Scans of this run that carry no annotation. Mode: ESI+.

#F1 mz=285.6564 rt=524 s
<mz_values>104.107 112.992 118.920 136.931 154.939 162.948 180.957 184.074 192.957 210.964</mz_values>
<intensity_values>41 43 37 91 35 56 38 100 44 40</intensity_values>

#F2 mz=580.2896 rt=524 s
<mz_values>104.106 124.999 158.037 162.943 180.955 184.070 240.102 268.150 296.058 478.261</mz_values>
<intensity_values>100 29 27 36 25 36 21 34 22 32</intensity_values>

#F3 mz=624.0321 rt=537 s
<mz_values>540.004 622.028</mz_values>
<intensity_values>13 100</intensity_values>

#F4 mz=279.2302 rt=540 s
<mz_values>102.923 104.108 112.989 136.930 154.941 156.891 166.067 184.073 192.956 210.966</mz_values>
<intensity_values>36 24 32 100 33 31 30 90 41 31</intensity_values>

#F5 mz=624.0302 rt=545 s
<mz_values>477.988 540.007 558.016 622.029</mz_values>
<intensity_values>5 12 4 100</intensity_values>

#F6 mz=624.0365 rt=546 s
<mz_values>393.969 477.989 540.004 558.018 622.028</mz_values>
<intensity_values>4 5 14 5 100</intensity_values>

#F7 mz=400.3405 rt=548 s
<mz_values>115.963 117.957 119.958 144.100 239.233 311.949 341.269 353.958 355.215 400.340</mz_values>
<intensity_values>21 30 20 28 14 16 32 17 16 100</intensity_values>

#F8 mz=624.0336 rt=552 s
<mz_values>477.986 540.005 558.018 622.028</mz_values>
<intensity_values>6 13 4 100</intensity_values>

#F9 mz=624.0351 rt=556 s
<mz_values>477.990 540.006 558.013 622.030</mz_values>
<intensity_values>6 12 6 100</intensity_values>

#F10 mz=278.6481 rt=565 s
<mz_values>102.925 118.920 136.930 149.023 154.942 156.888 184.073 192.956 210.966 228.980</mz_values>
<intensity_values>17 42 100 38 79 17 40 46 59 24</intensity_values>

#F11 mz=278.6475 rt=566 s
<mz_values>102.930 118.919 136.931 149.021 154.943 156.886 172.949 192.955 210.967 212.950</mz_values>
<intensity_values>18 38 100 23 29 15 25 39 27 18</intensity_values>

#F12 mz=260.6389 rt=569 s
<mz_values>102.924 118.920 120.923 136.929 154.939 172.955 192.955 208.103 210.969 228.981</mz_values>
<intensity_values>14 29 14 100 24 18 22 14 24 26</intensity_values>

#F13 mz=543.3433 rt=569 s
<mz_values>104.104 146.982 184.073 210.974 341.304 443.251 459.220 477.231 487.277 488.280</mz_values>
<intensity_values>29 14 13 9 24 11 7 17 100 17</intensity_values>

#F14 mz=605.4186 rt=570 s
<mz_values>104.107 342.313 459.207 465.238 468.216 477.230 511.275 534.250 562.322 605.422</mz_values>
<intensity_values>33 13 14 13 12 37 14 16 11 100</intensity_values>

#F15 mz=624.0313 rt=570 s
<mz_values>477.988 540.004 558.016 622.029</mz_values>
<intensity_values>6 14 4 100</intensity_values>

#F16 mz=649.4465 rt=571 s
<mz_values>104.102 184.072 256.046 459.220 464.065 499.496 506.579 563.736 602.022 649.449</mz_values>
<intensity_values>22 21 11 11 10 11 10 10 10 100</intensity_values>

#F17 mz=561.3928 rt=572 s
<mz_values>104.114 184.070 192.953 272.857 407.999 459.222 477.225 478.247 534.248 561.397</mz_values>
<intensity_values>14 7 7 7 7 16 24 8 10 100</intensity_values>

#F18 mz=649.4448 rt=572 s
<mz_values>104.106 248.121 342.038 374.671 451.009 500.222 517.518 544.719 617.937 649.448</mz_values>
<intensity_values>13 8 7 7 9 7 7 8 8 100</intensity_values>

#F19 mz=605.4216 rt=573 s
<mz_values>104.104 347.823 407.991 421.212 458.376 459.217 477.231 479.236 495.246 605.419</mz_values>
<intensity_values>7 5 6 6 5 10 16 6 8 100</intensity_values>

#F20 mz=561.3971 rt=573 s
<mz_values>192.960 355.106 459.209 468.209 472.256 477.225 478.543 495.257 534.260 561.396</mz_values>
<intensity_values>9 8 13 9 8 29 7 12 11 100</intensity_values>

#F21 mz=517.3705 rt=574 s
<mz_values>184.072 255.970 296.126 301.019 343.003 362.950 413.072 416.887 514.788 517.371</mz_values>
<intensity_values>9 7 7 7 6 6 7 7 6 100</intensity_values>

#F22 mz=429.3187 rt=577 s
<mz_values>136.926 169.022 184.075 211.962 269.907 291.949 297.109 354.412 391.034 429.315</mz_values>
<intensity_values>8 8 8 7 7 7 7 8 8 100</intensity_values>

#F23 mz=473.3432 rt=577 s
<mz_values>120.078 134.982 190.961 201.083 212.142 365.658 400.895 402.183 404.181 473.346</mz_values>
<intensity_values>7 7 7 7 7 7 7 7 7 100</intensity_values>

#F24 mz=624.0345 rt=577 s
<mz_values>477.990 540.006 558.014 622.029</mz_values>
<intensity_values>6 14 4 100</intensity_values>

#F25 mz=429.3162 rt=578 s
<mz_values>110.975 144.926 249.031 294.074 305.862 349.082 368.197 376.137 377.431 429.318</mz_values>
<intensity_values>10 10 11 11 12 9 10 11 10 100</intensity_values>

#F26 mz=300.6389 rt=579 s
<mz_values>101.952 118.919 136.931 154.940 172.949 186.934 192.958 210.968 223.967 228.973</mz_values>
<intensity_values>13 20 100 32 32 22 29 18 17 56</intensity_values>

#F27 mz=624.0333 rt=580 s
<mz_values>477.988 540.006 622.029</mz_values>
<intensity_values>4 10 100</intensity_values>

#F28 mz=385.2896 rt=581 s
<mz_values>184.069 192.979 200.083 204.983 247.153 285.103 315.343 339.214 353.966 385.290</mz_values>
<intensity_values>12 14 14 13 13 12 14 16 12 100</intensity_values>

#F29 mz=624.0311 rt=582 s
<mz_values>477.988 540.007 558.015 622.029</mz_values>
<intensity_values>6 15 6 100</intensity_values>

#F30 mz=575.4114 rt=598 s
<mz_values>104.111 149.044 184.070 275.200 330.097 334.279 379.832 410.810 525.016 575.412</mz_values>
<intensity_values>13 11 29 12 11 11 12 11 12 100</intensity_values>

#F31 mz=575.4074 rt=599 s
<mz_values>158.904 234.941 251.153 271.147 323.048 325.873 405.887 439.503 527.586 575.411</mz_values>
<intensity_values>9 10 10 9 10 9 10 10 9 100</intensity_values>

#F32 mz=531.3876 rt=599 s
<mz_values>150.946 254.793 315.955 336.415 343.308 367.105 408.457 410.878 462.001 531.384</mz_values>
<intensity_values>10 9 9 9 10 9 10 9 9 100</intensity_values>

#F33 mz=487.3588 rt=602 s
<mz_values>160.983 176.967 211.094 269.880 292.983 315.159 393.067 437.198 453.676 487.361</mz_values>
<intensity_values>13 13 14 13 13 14 17 13 13 100</intensity_values>

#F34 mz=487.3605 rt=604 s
<mz_values>155.010 230.915 308.108 328.894 338.931 368.040 376.828 383.167 419.385 487.358</mz_values>
<intensity_values>17 16 18 18 16 17 21 25 19 100</intensity_values>

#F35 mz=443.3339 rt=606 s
<mz_values>165.062 177.914 237.878 261.083 293.859 343.055 346.921 404.881 419.153 443.334</mz_values>
<intensity_values>15 17 14 16 14 17 15 14 16 100</intensity_values>

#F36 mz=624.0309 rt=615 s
<mz_values>477.991 540.007 622.030</mz_values>
<intensity_values>6 16 100</intensity_values>

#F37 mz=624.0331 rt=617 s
<mz_values>475.992 477.987 540.006 558.013 622.029</mz_values>
<intensity_values>5 7 16 5 100</intensity_values>

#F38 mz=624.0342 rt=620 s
<mz_values>477.990 540.004 558.017 622.029</mz_values>
<intensity_values>7 13 4 100</intensity_values>

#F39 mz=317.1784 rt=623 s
<mz_values>97.967 104.999 124.993 131.084 184.904 213.084 223.098 239.092 279.126 317.177</mz_values>
<intensity_values>11 9 8 9 7 7 8 7 9 100</intensity_values>

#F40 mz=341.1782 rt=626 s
<mz_values>104.999 109.100 135.118 183.030 223.064 317.178 318.176 319.208 335.193 341.177</mz_values>
<intensity_values>17 17 19 22 14 58 20 18 24 100</intensity_values>

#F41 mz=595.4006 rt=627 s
<mz_values>193.051 301.197 302.213 317.178 318.182 319.185 335.189 336.192 341.175 411.916</mz_values>
<intensity_values>5 7 7 100 20 5 59 9 7 5</intensity_values>

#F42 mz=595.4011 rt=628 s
<mz_values>301.194 317.179 318.185 335.191 336.197 341.186 393.193 401.154 419.928 490.036</mz_values>
<intensity_values>9 100 39 64 14 7 6 8 6 6</intensity_values>

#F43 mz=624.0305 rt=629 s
<mz_values>477.988 540.005 622.029</mz_values>
<intensity_values>5 12 100</intensity_values>

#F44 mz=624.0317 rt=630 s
<mz_values>477.989 540.006 622.029</mz_values>
<intensity_values>4 12 100</intensity_values>

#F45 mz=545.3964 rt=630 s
<mz_values>151.043 266.972 317.176 335.184 346.018 356.086 413.226 460.697 511.209 545.404</mz_values>
<intensity_values>9 9 64 19 9 10 13 11 9 100</intensity_values>

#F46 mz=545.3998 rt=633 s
<mz_values>180.126 215.042 296.910 302.001 318.175 442.541 473.719 485.684 520.452 545.400</mz_values>
<intensity_values>8 9 9 9 9 10 11 9 9 100</intensity_values>

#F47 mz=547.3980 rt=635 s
<mz_values>293.178 294.180 311.189 312.195 313.194 329.199 330.202 545.396</mz_values>
<intensity_values>78 16 100 25 7 42 8 18</intensity_values>

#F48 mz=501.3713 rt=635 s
<mz_values>150.960 162.944 182.982 240.911 294.054 330.050 354.139 415.178 486.118 501.374</mz_values>
<intensity_values>9 8 9 8 8 8 10 8 10 100</intensity_values>

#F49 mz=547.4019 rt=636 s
<mz_values>293.178 294.178 311.189 312.192 329.197 545.397</mz_values>
<intensity_values>69 9 100 22 24 9</intensity_values>

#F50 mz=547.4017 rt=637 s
<mz_values>293.178 294.181 311.190 312.190 329.200 330.199 331.207 545.398</mz_values>
<intensity_values>79 15 100 23 48 11 4 6</intensity_values>

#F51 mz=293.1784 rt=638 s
<mz_values>117.957 121.101 147.999 149.133 165.101 183.112 189.038 189.145 219.208 293.177</mz_values>
<intensity_values>14 14 14 14 15 13 22 16 20 100</intensity_values>

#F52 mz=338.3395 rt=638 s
<mz_values>162.972 223.098 293.178 294.185 311.189 312.191 313.198 315.182 329.199 330.205</mz_values>
<intensity_values>6 13 55 11 100 21 9 8 26 7</intensity_values>

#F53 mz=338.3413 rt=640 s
<mz_values>158.930 198.981 227.007 293.177 294.179 295.192 311.188 312.191 315.178 329.198</mz_values>
<intensity_values>15 15 14 100 43 15 100 25 20 46</intensity_values>

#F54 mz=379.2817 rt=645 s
<mz_values>244.134 293.179 294.179 311.188 311.233 312.194 317.192 329.197 330.201 331.212</mz_values>
<intensity_values>7 100 32 98 10 25 10 38 14 7</intensity_values>

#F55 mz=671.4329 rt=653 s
<mz_values>343.193 361.202 367.194 368.196</mz_values>
<intensity_values>12 5 100 23</intensity_values>

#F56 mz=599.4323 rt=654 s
<mz_values>319.194 320.197 337.204 338.207 339.209 355.216</mz_values>
<intensity_values>82 17 100 29 5 7</intensity_values>

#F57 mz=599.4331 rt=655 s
<mz_values>319.194 320.197 337.205 338.207 339.212 355.214</mz_values>
<intensity_values>84 17 100 23 5 11</intensity_values>

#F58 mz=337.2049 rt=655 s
<mz_values>140.990 163.005 170.997 174.991 183.031 184.990 185.010 189.004 319.194 337.204</mz_values>
<intensity_values>34 27 62 36 38 30 39 51 57 100</intensity_values>

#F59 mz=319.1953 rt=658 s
<mz_values>97.966 123.112 133.101 171.032 211.091 221.085 222.078 239.095 257.110 319.195</mz_values>
<intensity_values>9 7 7 13 7 9 10 7 7 100</intensity_values>

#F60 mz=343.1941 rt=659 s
<mz_values>97.066 204.069 303.219 319.195 320.196 321.198 323.189 337.203 338.207 343.191</mz_values>
<intensity_values>7 8 8 95 20 7 7 100 19 25</intensity_values>

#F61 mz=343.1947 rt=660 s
<mz_values>110.975 133.099 137.034 319.194 320.196 321.204 321.228 337.205 338.207 343.193</mz_values>
<intensity_values>10 11 8 100 20 10 14 95 24 34</intensity_values>

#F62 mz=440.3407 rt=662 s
<mz_values>119.081 203.174 319.194 320.195 321.207 337.205 338.207 339.212 355.213 356.213</mz_values>
<intensity_values>6 4 62 20 11 100 24 5 5 7</intensity_values>

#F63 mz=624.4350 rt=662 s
<mz_values>343.194 344.198 361.203 455.989 475.993 477.991 540.006 558.013 605.450 622.029</mz_values>
<intensity_values>32 9 10 6 5 7 15 6 5 100</intensity_values>

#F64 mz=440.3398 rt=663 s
<mz_values>110.971 151.149 179.014 319.194 320.197 337.202 337.251 338.207 339.219 355.214</mz_values>
<intensity_values>6 7 7 70 9 100 10 21 8 12</intensity_values>

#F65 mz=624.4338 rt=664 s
<mz_values>343.194 344.197 361.206 393.972 455.983 477.989 540.004 558.017 605.448 622.028</mz_values>
<intensity_values>20 5 5 5 5 7 16 5 4 100</intensity_values>

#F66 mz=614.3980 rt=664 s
<mz_values>155.982 224.052 276.093 277.089 278.100 333.152 334.160 335.164 336.168 337.169</mz_values>
<intensity_values>19 20 19 30 37 19 100 81 22 22</intensity_values>

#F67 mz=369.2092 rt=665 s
<mz_values>93.071 213.078 236.067 270.116 303.212 323.186 327.209 339.207 367.399 369.210</mz_values>
<intensity_values>14 22 15 19 23 24 13 13 17 100</intensity_values>

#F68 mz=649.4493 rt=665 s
<mz_values>343.191 367.190 368.193 369.209 370.213 387.220 629.452</mz_values>
<intensity_values>5 13 6 100 22 7 4</intensity_values>

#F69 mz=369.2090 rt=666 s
<mz_values>110.977 128.984 201.088 257.133 337.203 338.192 339.216 355.948 367.191 369.207</mz_values>
<intensity_values>13 21 11 11 21 11 13 12 26 100</intensity_values>

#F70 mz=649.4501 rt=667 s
<mz_values>320.189 338.204 343.193 367.190 368.191 369.210 370.213 371.211 387.222 471.205</mz_values>
<intensity_values>6 5 8 17 5 100 38 7 7 5</intensity_values>

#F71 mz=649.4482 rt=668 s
<mz_values>260.090 319.198 367.191 368.189 369.210 370.211 371.206 387.219 388.234 456.712</mz_values>
<intensity_values>6 12 7 6 100 24 8 22 7 6</intensity_values>

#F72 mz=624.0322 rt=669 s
<mz_values>393.970 477.988 540.005 558.018 622.029</mz_values>
<intensity_values>4 4 14 5 100</intensity_values>

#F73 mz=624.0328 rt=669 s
<mz_values>477.990 540.007 558.013 622.029</mz_values>
<intensity_values>5 14 4 100</intensity_values>

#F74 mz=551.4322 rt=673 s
<mz_values>97.905 257.246 275.263 295.193 296.200 303.237 313.203 314.210 331.214 332.216</mz_values>
<intensity_values>9 18 10 72 34 15 100 15 78 19</intensity_values>

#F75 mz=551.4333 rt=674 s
<mz_values>257.249 285.224 295.195 296.197 303.233 303.735 313.205 314.206 331.216 332.220</mz_values>
<intensity_values>25 8 80 24 9 10 100 36 67 18</intensity_values>

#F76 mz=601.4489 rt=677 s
<mz_values>301.210 325.196 343.191 345.209 346.213 363.221 364.227</mz_values>
<intensity_values>8 4 5 100 31 63 7</intensity_values>

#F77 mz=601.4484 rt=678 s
<mz_values>301.212 345.210 346.215 347.219 363.220 364.219</mz_values>
<intensity_values>5 100 29 10 35 8</intensity_values>

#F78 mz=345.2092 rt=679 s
<mz_values>110.973 130.997 136.078 182.114 205.159 222.077 238.108 265.111 317.205 345.208</mz_values>
<intensity_values>14 15 12 17 13 15 13 15 20 100</intensity_values>

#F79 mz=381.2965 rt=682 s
<mz_values>295.194 296.196 297.225 313.204 314.206 331.215 332.216 333.242 360.249 381.299</mz_values>
<intensity_values>71 31 14 100 17 50 12 14 14 10</intensity_values>

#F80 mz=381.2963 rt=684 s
<mz_values>279.214 295.196 296.197 297.205 313.205 314.207 331.214 332.219 360.246 381.298</mz_values>
<intensity_values>12 82 24 9 100 21 89 22 29 11</intensity_values>

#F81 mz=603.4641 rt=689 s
<mz_values>321.210 322.211 323.215 339.219 340.223 357.230 358.235</mz_values>
<intensity_values>63 14 6 100 20 20 8</intensity_values>

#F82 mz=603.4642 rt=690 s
<mz_values>321.210 322.212 339.220 340.224 357.231 358.232</mz_values>
<intensity_values>79 14 100 23 22 5</intensity_values>

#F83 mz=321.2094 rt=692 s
<mz_values>93.066 121.102 135.117 139.109 149.133 227.093 247.242 251.127 283.172 321.211</mz_values>
<intensity_values>13 11 26 11 16 15 18 19 13 100</intensity_values>

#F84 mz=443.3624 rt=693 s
<mz_values>125.095 191.180 321.210 322.210 323.214 339.219 340.227 341.221 357.228 358.231</mz_values>
<intensity_values>12 22 100 36 16 81 32 17 27 26</intensity_values>

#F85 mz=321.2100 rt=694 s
<mz_values>104.999 121.101 125.096 133.035 149.130 163.147 209.147 283.163 319.290 321.210</mz_values>
<intensity_values>15 20 15 20 27 18 12 14 17 100</intensity_values>

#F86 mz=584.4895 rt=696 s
<mz_values>135.116 139.109 149.133 265.243 299.139 321.210 322.211 339.219 340.224 357.227</mz_values>
<intensity_values>8 9 9 8 16 57 12 100 10 21</intensity_values>

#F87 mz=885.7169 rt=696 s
<mz_values>321.210 322.210 339.220 340.223 357.232 358.233 603.465</mz_values>
<intensity_values>45 12 100 18 23 4 10</intensity_values>

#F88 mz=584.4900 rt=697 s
<mz_values>121.099 149.131 299.139 321.208 322.211 327.225 339.222 340.221 357.228 397.365</mz_values>
<intensity_values>12 10 16 77 30 10 100 34 24 10</intensity_values>

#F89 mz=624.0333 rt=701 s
<mz_values>477.989 540.006 558.016 622.029</mz_values>
<intensity_values>5 12 4 100</intensity_values>

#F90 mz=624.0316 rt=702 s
<mz_values>477.990 540.006 558.018 622.029</mz_values>
<intensity_values>6 11 4 100</intensity_values>

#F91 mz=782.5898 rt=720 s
<mz_values>125.001 159.095 184.072 226.123 323.352 348.911 585.452 622.026 625.834 641.589</mz_values>
<intensity_values>11 6 100 6 7 6 6 6 6 9</intensity_values>

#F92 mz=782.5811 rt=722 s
<mz_values>124.999 184.072 184.119 252.093 361.275 487.532 524.592 618.878 641.584 690.735</mz_values>
<intensity_values>11 100 6 6 5 6 6 6 7 6</intensity_values>

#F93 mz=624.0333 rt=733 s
<mz_values>393.975 455.988 475.992 477.991 540.007 558.019 622.029</mz_values>
<intensity_values>4 4 5 6 17 6 100</intensity_values>

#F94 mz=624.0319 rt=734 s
<mz_values>477.991 540.005 558.013 622.029</mz_values>
<intensity_values>4 13 6 100</intensity_values>

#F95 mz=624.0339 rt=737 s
<mz_values>477.989 540.007 558.016 622.028</mz_values>
<intensity_values>5 17 5 100</intensity_values>

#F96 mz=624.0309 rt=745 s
<mz_values>455.986 477.987 540.005 558.015 622.029</mz_values>
<intensity_values>4 5 14 4 100</intensity_values>

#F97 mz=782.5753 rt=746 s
<mz_values>184.073 185.080 279.046 340.267 577.529 639.561 641.578 662.974 721.877 782.568</mz_values>
<intensity_values>100 4 5 5 5 10 8 5 5 6</intensity_values>

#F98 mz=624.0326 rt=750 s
<mz_values>393.970 475.994 477.989 540.006 558.016 622.029</mz_values>
<intensity_values>5 4 5 14 5 100</intensity_values>

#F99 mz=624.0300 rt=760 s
<mz_values>393.967 477.986 540.007 558.014 622.029</mz_values>
<intensity_values>5 6 14 7 100</intensity_values>

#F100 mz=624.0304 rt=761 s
<mz_values>477.990 540.005 558.018 622.028</mz_values>
<intensity_values>5 14 5 100</intensity_values>

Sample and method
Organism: Mus musculus
Acquired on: maXis
Study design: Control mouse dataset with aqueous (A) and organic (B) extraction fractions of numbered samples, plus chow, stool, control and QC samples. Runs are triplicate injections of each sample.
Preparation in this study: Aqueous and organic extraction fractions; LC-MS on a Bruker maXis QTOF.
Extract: aqueous
Title: Mouse dataset
MassIVE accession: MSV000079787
